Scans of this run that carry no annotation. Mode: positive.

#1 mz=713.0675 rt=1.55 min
71.0380 192
73.0349 42
88.0642 200
90.0612 104
177.0439 941
179.0410 999
181.0384 224
230.0472 47
232.0437 54
283.0508 374
285.0478 807
287.0448 496
289.0424 46
336.0530 222
338.0506 754
340.0479 527
342.0458 136
391.0547 123
393.0507 150
590.2254 30
625.0123 32
669.0029 46

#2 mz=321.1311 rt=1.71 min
55.0552 32
59.0613 31
71.0500 93
82.9901 59
83.0500 496
97.0057 82
101.0603 41
113.0004 183
119.0707 51
127.0159 228
165.0316 212
179.0468 34
183.0422 109
195.0423 999
196.0457 59
197.0578 41
201.0528 70
215.0682 45
229.0030 56
261.0291 52
279.0400 55
321.1314 746

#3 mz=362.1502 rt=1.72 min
59.0613 40
60.0817 40
74.0973 40
85.0292 25
88.1128 26
102.1284 999
103.1316 47
273.1241 11
321.1315 374
322.1346 53

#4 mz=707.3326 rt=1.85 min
59.0613 164
88.1128 39
91.9331 19
152.0706 20
184.0741 38
192.0667 16
194.0815 63
210.1125 18
253.0951 21
373.1391 218
388.1639 185
403.1875 999
403.2424 20
404.1926 146
492.2142 208
493.2186 35
524.2411 160
525.2401 32
555.2547 81
556.2631 54
611.2526 73
643.2728 43

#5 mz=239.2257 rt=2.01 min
60.0817 24
83.0862 15
89.0604 26
98.9761 48
102.1284 457
103.1316 18
116.1438 50
116.9863 38
127.0732 39
133.0862 11
134.9970 11
158.0127 21
175.9851 16
176.0235 41
198.1857 999
199.1892 105

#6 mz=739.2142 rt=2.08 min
60.0453 217
78.9953 88
91.9294 80
184.0741 83
198.9830 43
200.9801 72
212.9984 82
214.9960 111
219.0328 149
220.0372 43
231.9490 116
232.9522 45
233.9456 698
255.0089 230
257.0058 249
260.9568 101
290.9857 83
291.9889 44
292.9829 788
323.0120 146
325.0092 999
326.0141 70

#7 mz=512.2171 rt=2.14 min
55.0219 44
55.0552 22
57.0708 32
71.0501 19
83.0499 387
113.0004 107
127.0159 50
147.1172 21
165.0315 150
181.0265 134
189.0316 137
195.0421 999
196.0454 39
227.0473 29
245.0940 48
283.1104 22
313.1203 82
369.1831 73
439.1289 303
440.1321 35
495.1919 962
496.1957 171

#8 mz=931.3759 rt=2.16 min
91.9294 11
195.0420 22
437.1942 111
438.1975 20
517.1739 999
518.1776 124

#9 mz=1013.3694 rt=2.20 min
83.0499 11
104.1077 10
127.0157 68
148.9974 11
181.0270 13
189.0310 46
195.0420 20
219.0404 26
227.0682 27
245.0947 13
249.0502 25
487.1632 550
488.1689 67
517.0934 11
517.1738 647
517.2335 12
518.1774 264
519.1862 190
520.1871 24
549.2000 999
550.2031 185

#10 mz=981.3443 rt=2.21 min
487.1633 480
488.1665 70
517.1737 999
518.1770 137
519.1879 18

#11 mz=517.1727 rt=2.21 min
59.0614 19
60.0817 46
74.0972 12
83.0500 11
85.1019 23
88.1128 15
91.9327 18
102.1284 942
103.1317 74
119.0861 29
130.1595 11
132.1389 11
195.0425 26
415.2126 10
517.1743 999

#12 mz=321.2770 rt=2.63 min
57.0707 50
59.0612 42
69.0706 14
88.1127 17
91.9298 46
95.0861 13
109.1016 14
111.1171 13
127.0729 51
133.0655 15
139.0733 51
149.1327 19
193.0855 16
195.1386 147
209.1514 999
210.1542 66
211.0970 148
212.1006 15
303.1368 124
304.1397 98
305.1331 136
321.2763 646

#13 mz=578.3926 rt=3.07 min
59.0614 33
60.0817 24
86.0972 120
104.1077 36
125.0003 65
184.0738 999
185.0774 35
502.3259 14
520.3414 232
521.3445 38

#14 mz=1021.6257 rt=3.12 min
86.0972 119
91.9313 22
104.1076 26
125.0003 72
184.0739 999
185.0774 26
502.3311 14
520.3412 316
521.3444 58

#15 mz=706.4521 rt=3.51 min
57.0708 40
59.0613 76
83.0497 11
88.1130 23
91.9292 29
188.0839 15
189.0316 11
203.1071 148
204.1105 11
219.1750 27
259.1697 999
260.1732 112
543.2973 11
637.4097 14

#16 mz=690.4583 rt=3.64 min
57.0707 41
59.0613 31
89.0602 18
91.9326 13
104.1076 12
161.0965 13
184.0735 15
188.0837 25
203.1071 164
204.1106 15
219.1750 12
259.1696 999
260.1728 105
267.1229 12
323.1855 14
637.4099 15
673.2781 21

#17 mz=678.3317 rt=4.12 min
57.0708 164
83.0499 269
91.0549 46
141.0701 40
147.1171 267
151.0158 28
159.0807 33
163.0158 39
175.0157 44
227.0470 40
239.0471 89
337.0240 582
338.0277 41
393.0868 272
394.0897 26
469.1187 133
525.1815 474
526.1844 82
581.2438 756
582.2473 148
637.3065 999
638.3101 219

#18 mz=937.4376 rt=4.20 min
85.9423 20
91.9285 19
104.1078 138
301.1419 911
302.1454 112
656.8854 23
659.2884 999
660.2917 232

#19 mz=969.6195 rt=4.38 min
83.0499 125
88.9557 59
91.9300 76
181.0265 450
189.0311 68
227.0475 69
276.1677 58
283.2635 123
296.0135 58
300.1463 115
300.2909 208
300.3253 108
313.1212 263
369.1850 372
557.2051 111
588.1398 56
613.2712 280
614.2688 72
669.3337 999
670.3342 559
691.3141 492
692.3209 117

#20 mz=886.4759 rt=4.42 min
86.0967 31
91.9304 105
104.1075 51
184.0742 185
190.1231 39
216.1397 36
218.1544 999
219.1589 36
414.3702 36
508.2206 32
563.8349 39
669.3243 43
691.3151 49

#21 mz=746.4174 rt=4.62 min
57.0708 57
59.0612 49
71.0500 63
77.9299 37
83.0499 375
88.1130 17
89.0602 19
91.9301 17
101.0607 59
189.0316 999
190.0356 44
213.0543 17
241.0629 396
242.0663 19
245.0939 533
301.1580 31
317.1246 17
401.2097 947
402.2126 97
701.3590 790
702.3619 222
746.4070 16

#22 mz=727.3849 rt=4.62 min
59.0613 999
88.1129 55
91.9294 49
189.0318 16
727.3815 182

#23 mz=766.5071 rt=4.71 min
59.0613 123
71.0864 49
87.0444 27
89.0608 35
91.9327 61
102.1285 35
104.1075 38
126.9755 31
133.0654 432
177.0914 999
178.0945 69
330.9529 33
447.0087 33
462.8550 32
766.5040 162

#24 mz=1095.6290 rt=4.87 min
86.0972 32
91.9301 40
104.1076 102
184.0737 61
427.3039 999
427.3639 16
428.3072 121
487.2793 28
546.3552 44
691.3149 372
692.3188 98

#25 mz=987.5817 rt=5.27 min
86.0973 31
91.9320 36
104.1076 53
184.0737 88
219.1747 47
635.2838 37
691.3488 44
692.3547 40
873.4424 77
874.4463 103
875.4564 59
885.5129 112
886.5167 48
912.5043 67
913.5087 999
914.5132 445
915.5199 29
931.5187 129
932.5235 41
969.5696 49
970.5764 59
987.5850 219

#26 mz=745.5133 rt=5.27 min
56.9656 24
59.0613 263
112.9916 17
131.0021 27
149.0127 32
177.0075 19
295.1941 198
296.1994 22
313.2056 999
314.2091 94
331.2162 473
332.2188 45
336.2221 28
369.2316 93
387.2419 96
415.2374 494
416.2414 58
461.2798 19
607.4622 43
625.4737 43
699.5101 66
700.5098 27

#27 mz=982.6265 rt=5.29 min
83.0498 13
104.1077 13
163.0394 46
184.0739 32
188.0838 41
203.1072 207
204.1108 19
219.1022 65
219.1748 31
259.1697 999
260.1731 109
389.1599 16
499.1630 17
555.2247 29
611.2834 19
818.4521 13

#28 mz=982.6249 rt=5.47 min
91.9300 146
184.0740 104
203.1072 245
219.1751 30
259.1695 999
260.1741 89
357.1288 19
407.4738 21
502.9664 22
548.4434 21
802.9637 22
864.2462 24
953.1712 23

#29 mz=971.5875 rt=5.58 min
86.0973 36
91.9288 32
107.9486 21
107.9566 39
108.0681 19
125.0007 29
184.0738 189
219.1755 29
259.1685 32
301.1763 35
357.2038 10
369.2051 39
385.2011 27
443.2414 38
459.2386 20
489.2487 9
529.2798 64
693.3986 72
694.4053 24
719.4187 49
915.5243 9
971.5872 999

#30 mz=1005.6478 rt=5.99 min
86.0973 288
91.9304 278
125.0000 102
184.0739 999
259.1705 232
260.1710 50
264.8200 50
419.0556 56
551.1461 53

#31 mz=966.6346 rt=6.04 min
83.0500 38
86.0973 25
91.9322 114
125.0007 26
149.0604 28
163.0392 548
163.1127 39
184.0746 173
203.1072 223
219.1019 839
219.1741 191
220.1056 49
241.7385 22
259.1696 999
260.1730 115
338.1710 25
430.0918 26
541.2743 24
740.1970 25
745.3925 36
746.3887 29
761.9611 24

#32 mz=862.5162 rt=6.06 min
60.0817 46
63.9456 11
71.0736 21
86.0972 159
91.9309 78
99.9037 12
125.0003 114
178.8083 12
184.0739 999
185.0768 16
189.8550 12
862.5139 111

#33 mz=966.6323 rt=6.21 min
91.9309 35
161.0962 18
163.1122 14
184.0740 28
188.0832 28
203.1071 175
219.1019 15
219.1749 63
259.1696 999
260.1729 108
803.4673 16

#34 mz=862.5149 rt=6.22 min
60.0818 16
62.0908 12
68.0660 12
73.0293 16
86.0972 162
91.9328 47
125.0000 101
154.1018 12
184.0737 999
185.0774 17
356.6541 14
488.0744 14
862.5209 115

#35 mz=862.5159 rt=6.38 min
60.0817 34
86.0973 171
91.9329 30
104.1080 19
125.0004 86
184.0738 999
185.0772 34
862.5150 137

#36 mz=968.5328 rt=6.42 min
71.0735 10
86.0972 190
104.1080 16
125.0003 122
175.9004 11
184.0738 999
185.0774 17
203.1067 12
259.1701 96
260.1734 48
341.1058 11
381.0019 11
561.9949 12
668.9543 13
932.5364 19
968.5382 173

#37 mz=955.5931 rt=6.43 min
86.0972 40
91.9323 40
104.1076 8
125.0006 22
165.0537 7
184.0737 194
219.1745 92
220.1796 7
259.1709 22
301.1777 55
357.2068 9
369.2043 66
427.2480 18
443.2409 36
473.2528 19
631.3904 7
677.4047 60
678.4102 7
703.4203 29
704.4240 7
899.5237 17
955.5923 999

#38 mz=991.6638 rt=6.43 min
86.0973 237
91.9277 99
91.9339 218
111.9197 31
125.0003 73
184.0736 999
199.1307 42
233.1222 32
763.1333 37
991.6543 52

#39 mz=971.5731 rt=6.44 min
80.9485 11
86.0972 165
88.1131 9
91.9293 27
91.9343 14
98.9852 13
104.1081 16
107.9462 18
107.9540 32
108.0657 12
125.0005 92
184.0738 852
185.0777 52
219.1753 20
502.5727 12
645.9284 14
858.4563 24
869.5184 13
896.5149 17
897.5142 97
898.5209 49
971.5668 999

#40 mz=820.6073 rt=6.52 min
59.0613 45
60.0817 32
71.0737 11
86.0972 161
104.1074 14
125.0003 104
184.0738 999
185.0774 33
784.5930 56
785.5823 11
802.5957 97
803.5926 31
820.5971 11

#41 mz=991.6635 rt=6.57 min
71.0738 21
86.0973 243
91.9315 117
104.1077 14
125.0004 110
146.9818 12
184.0738 999
185.0772 61
186.0785 10
203.2154 11
259.1689 26
268.9210 14
320.0580 13
368.2886 12
539.1996 13
649.6530 15
697.5038 13
699.5217 84
700.5219 47
700.6418 12
713.8431 13
954.5508 19

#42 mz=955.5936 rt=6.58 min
71.0740 15
86.0972 143
91.9292 32
104.1081 16
125.0003 85
184.0738 715
185.0775 36
203.1085 19
219.1746 90
259.1693 34
260.1737 16
301.1783 43
357.2063 9
369.2045 70
371.2213 16
427.2507 26
443.2419 31
473.2572 17
677.4027 53
678.4086 15
703.4181 35
955.5939 999

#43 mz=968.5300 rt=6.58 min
71.0739 21
86.0972 182
91.9319 14
98.9850 17
104.1076 23
125.0004 117
163.0393 16
184.0738 999
185.0773 32
203.1069 27
219.1017 22
219.1742 12
220.1060 10
259.1696 117
260.1731 69
932.5354 24
968.5321 128

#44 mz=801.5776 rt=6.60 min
56.9658 17
59.0612 15
112.9915 18
131.0019 29
149.0126 23
184.0742 20
323.2255 310
324.2280 35
341.2370 999
342.2401 115
359.2474 305
360.2519 30
364.2517 28
397.2631 83
415.2736 77
443.2686 460
444.2718 62
663.5267 43
664.5248 16
681.5345 39
755.5726 48
756.5762 17

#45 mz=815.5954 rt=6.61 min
86.0972 22
91.9313 24
98.9761 27
112.9913 18
131.0018 26
149.0127 32
184.0737 55
323.2253 252
324.2291 32
341.2369 999
342.2400 121
359.2476 307
360.2499 41
364.2520 19
397.2640 64
415.2736 62
457.2845 505
458.2877 83
632.4932 18
663.5241 30
681.5341 28
755.5787 36

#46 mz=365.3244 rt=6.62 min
62.9826 7
63.0425 19
81.0530 31
88.1127 16
91.9310 7
99.0635 137
291.2882 7
347.3139 7
365.3243 999

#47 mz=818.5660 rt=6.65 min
131.0020 43
149.0122 44
184.0737 29
193.9977 39
323.2260 256
324.2291 44
341.2370 999
342.2404 181
343.2416 40
345.2297 28
359.2476 306
360.2513 49
364.2532 31
397.2630 72
457.2837 22
458.2881 42
459.2908 38
460.2589 645
461.2625 87
478.2700 29
501.2859 23
818.5689 35

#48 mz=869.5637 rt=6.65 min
86.0971 29
91.9292 26
112.9912 10
184.0737 78
323.2254 297
324.2291 30
341.2369 999
342.2403 104
359.2474 281
360.2513 44
364.2528 26
397.2635 271
398.2679 26
415.2732 62
511.2566 609
512.2595 89
529.2659 23
755.5696 19
869.5708 33

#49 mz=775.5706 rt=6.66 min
91.9301 58
133.0352 103
151.0010 323
169.0116 148
184.0745 65
237.1359 94
341.2389 39
343.2702 157
361.2811 539
362.2829 99
389.2744 97
389.7758 45
398.2786 39
399.2963 999
400.2982 188
417.3076 65
568.4290 187
568.9312 146
665.5588 204
666.5635 89
739.5944 164
740.5963 57

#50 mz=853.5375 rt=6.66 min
86.0970 32
91.9291 46
131.0021 75
135.0309 61
149.0125 125
153.0414 49
154.9424 27
184.0736 85
219.1749 23
228.9688 280
246.9797 283
323.2260 96
341.2370 354
341.3055 25
342.2417 47
359.2470 113
361.2795 47
399.2973 42
477.2210 35
495.2316 999
496.2346 156
513.2394 25

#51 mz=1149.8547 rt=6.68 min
91.9303 18
104.1078 33
131.0019 19
149.0122 34
184.0740 67
323.2255 246
324.2296 21
341.2368 999
342.2406 114
359.2475 349
360.2511 48
364.2518 22
397.2632 129
415.2735 129
433.2393 46
663.5270 57
681.5359 94
682.5382 22
755.5715 228
756.5774 69
791.5495 359
792.5527 110

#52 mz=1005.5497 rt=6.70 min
86.0973 67
91.9292 24
104.1079 25
107.8438 22
125.0004 34
184.0739 257
203.1076 27
259.1696 53
260.1737 30
341.2355 54
637.3823 12
637.8805 12
644.2928 12
664.3170 12
691.3700 32
706.3653 27
733.3950 20
748.4208 11
816.5300 26
949.4755 24
969.5721 999
970.5756 474

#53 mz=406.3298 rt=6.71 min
63.0426 16
81.0530 23
99.0635 111
291.2879 13
360.3250 15
364.3236 30
365.3245 999
366.3279 171
406.3280 46

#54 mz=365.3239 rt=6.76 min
63.0426 8
81.0529 24
88.1129 24
91.9298 40
99.0635 123
187.0651 5
217.0342 7
291.2869 12
347.3142 11
365.3243 999

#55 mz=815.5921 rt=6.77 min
56.9657 20
86.0973 27
98.9759 19
112.9916 10
131.0019 28
149.0124 25
184.0736 72
323.2256 234
324.2309 28
341.2369 999
342.2405 99
359.2476 314
360.2509 39
364.2533 26
397.2636 71
415.2748 64
457.1861 11
457.2845 576
458.2885 88
663.5267 33
681.5368 41
755.5701 31

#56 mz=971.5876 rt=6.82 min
86.0972 180
125.0001 89
184.0738 999
185.0774 26
219.1748 72
301.1782 25
369.2047 30
443.2396 22
587.0245 18
637.3373 18
857.4341 57
858.4434 33
859.4618 29
869.5042 65
881.4816 21
896.5171 26
897.5143 281
898.5204 185
938.5897 138
939.5787 59
953.5784 21
971.5851 437

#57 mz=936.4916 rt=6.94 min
86.0975 228
91.9310 21
125.0006 167
141.9419 22
158.1646 21
164.9695 20
171.0770 18
184.0738 999
185.0764 26
219.1840 21
232.7753 20
479.3841 27
665.0709 23
936.4960 157

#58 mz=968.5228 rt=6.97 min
86.0972 236
91.9275 17
125.0003 165
184.0739 999
185.0783 29
259.1697 81
260.1725 67
423.3521 18
478.8810 18
493.4736 20
932.5412 24

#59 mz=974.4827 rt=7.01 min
84.8723 14
86.0972 205
91.9305 27
125.0001 139
168.0561 15
184.0739 999
185.0779 24
479.5489 19
513.5892 21
798.9370 22
974.4807 191

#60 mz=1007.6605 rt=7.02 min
86.0973 269
91.9330 161
103.9287 42
124.9998 69
184.0740 999
219.1753 67
259.1718 56
476.7482 58
484.4639 50
740.9258 52
741.1749 51
811.0632 49

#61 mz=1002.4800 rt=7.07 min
86.0972 329
91.9315 34
125.0004 143
156.9639 25
184.0738 999
185.0780 38
198.0899 97
268.3343 25
1002.4750 321

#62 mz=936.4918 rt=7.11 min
71.0737 20
86.0972 243
104.1082 25
125.0007 160
161.9468 18
184.0739 999
185.0774 48
393.9407 21
433.2261 21
536.0139 22
732.2932 21
757.0766 22
936.4985 200

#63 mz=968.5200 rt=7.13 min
86.0972 159
88.8837 13
91.9282 17
91.9330 39
104.1068 15
125.0000 144
142.8588 15
184.0739 999
185.0771 29
196.9554 14
259.1697 52
260.9807 18
377.7655 14
415.1980 17
834.4533 15
932.5308 28
968.5097 67

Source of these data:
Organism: Homo sapiens
MS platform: Q-Exactive
Preparation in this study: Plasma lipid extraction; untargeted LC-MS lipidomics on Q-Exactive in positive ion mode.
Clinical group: normal control
Method: positive mode LC-MS, Q-Exactive
Material: plasma
Project: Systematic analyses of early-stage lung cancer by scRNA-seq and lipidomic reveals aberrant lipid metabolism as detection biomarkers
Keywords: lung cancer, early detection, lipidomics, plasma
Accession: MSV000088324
